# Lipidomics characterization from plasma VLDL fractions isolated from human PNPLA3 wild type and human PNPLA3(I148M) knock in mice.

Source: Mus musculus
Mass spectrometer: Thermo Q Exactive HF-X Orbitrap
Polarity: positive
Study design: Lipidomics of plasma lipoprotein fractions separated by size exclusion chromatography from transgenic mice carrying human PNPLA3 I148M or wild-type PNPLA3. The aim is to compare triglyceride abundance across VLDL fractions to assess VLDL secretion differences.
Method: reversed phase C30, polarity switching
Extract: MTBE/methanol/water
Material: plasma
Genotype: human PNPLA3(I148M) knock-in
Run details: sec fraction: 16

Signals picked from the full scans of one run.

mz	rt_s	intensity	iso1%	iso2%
333.2997	1365	6.7e5	-	-
437.3606	1365	6.4e5	-	-
322.2950	1366	3.6e6	-	-
228.1959	1366	3.1e6	-	-
438.3790	1366	2.0e6	-	-
391.2839	1366	1.9e6	38	-
864.8386	1366	1.5e6	60	24
436.3573	1366	1.2e6	-	-
916.8693	1366	1.0e6	78	24
226.1801	1366	7.9e5	-	-
244.1908	1366	7.7e5	-	-
236.1870	1366	7.4e5	-	-
336.3107	1366	5.9e5	-	-
369.3515	1367	1.5e8	30	5
675.6783	1367	3.2e7	47	12
701.6196	1367	1.3e7	49	-
685.6247	1367	7.6e6	45	-
422.3415	1367	4.2e6	30	6
338.3415	1367	3.7e6	27	-
1026.9962	1367	3.2e6	72	27
305.2684	1367	2.5e6	22	-
410.3477	1367	2.0e6	25	-
394.3500	1367	1.9e6	35	-
984.8782	1367	1.5e6	-	-
243.2109	1367	1.5e6	23	-
257.2264	1367	1.3e6	21	-
699.6042	1367	1.1e6	-	-
746.7157	1367	9.0e5	51	-
259.2419	1367	8.8e5	-	-
666.6592	1367	8.8e5	25	-
247.2419	1367	8.6e5	-	-
386.3777	1367	8.4e5	28	-
680.6340	1367	8.3e5	-	-
287.2732	1367	8.0e5	-	-
474.3904	1367	7.6e5	25	-
718.6467	1367	7.4e5	55	-
233.2264	1367	7.4e5	-	-
215.1799	1367	6.9e5	-	-
203.1795	1367	6.5e5	-	-
282.2790	1367	6.0e5	-	-
217.1951	1367	5.7e5	-	-
201.1639	1367	5.7e5	-	-
658.5968	1367	5.6e5	-	-
273.2575	1367	5.4e5	-	-
304.2493	1367	5.2e5	-	-
229.1945	1367	4.9e5	-	-
681.6509	1368	4.3e6	53	12
674.6718	1368	2.1e6	-	-
663.4539	1368	1.7e6	47	-
680.4808	1368	1.4e6	45	-
702.6518	1368	9.7e5	-	-
303.1800	1368	9.6e5	-	-
239.1272	1368	6.8e5	-	-
231.1592	1368	5.5e5	-	-
219.2108	1368	5.1e5	-	-
668.6369	1369	5.5e5	-	-
352.3208	1369	5.1e5	-	-
323.2982	1370	6.8e5	-	-
366.3214	1371	2.9e6	-	-
657.5932	1371	1.4e6	-	-
960.8960	1371	8.7e5	72	24
683.6090	1371	6.2e5	-	-
377.3260	1371	6.1e5	-	-
789.6832	1372	1.1e6	59	-
773.6885	1372	9.1e5	-	-
838.8225	1372	8.1e5	53	-
293.2334	1372	6.3e5	-	-
890.8543	1373	1.3e6	70	22
374.3027	1374	4.8e5	-	-
935.8838	1375	6.2e5	-	-
934.8804	1378	8.9e5	-	-
908.8644	1387	5.7e5	60	-
918.8856	1388	7.5e5	68	-
310.2351	1389	6.4e5	-	-
376.3185	1389	5.6e5	-	-
408.3085	1394	1.4e6	-	-
892.8699	1394	1.2e6	55	23
517.2565	1401	5.0e5	-	-
866.8538	1402	6.2e5	62	-
253.0906	1403	5.7e6	-	-
760.6658	1411	5.9e5	-	-
721.5859	1414	1.1e6	-	-
250.1777	1425	1.0e6	-	-
920.9009	1425	5.1e5	-	-
281.1355	1433	5.3e5	-	-
786.6843	1439	5.1e5	-	-
205.1295	1443	1.5e6	-	-
234.0973	1445	8.3e5	-	-
341.2661	1445	5.1e5	-	-
704.6355	1450	2.6e6	25	-
215.1254	1450	5.2e5	-	-
299.1097	1450	5.2e5	-	-
268.1097	1451	5.9e5	-	-
424.3632	1458	9.4e5	-	-
285.1307	1461	1.0e6	-	-
722.5893	1467	5.7e5	-	-
723.6016	1474	1.1e7	49	13
703.6313	1474	6.1e6	-	-
343.1726	1474	2.1e6	-	-
1005.8577	1474	1.5e6	-	-
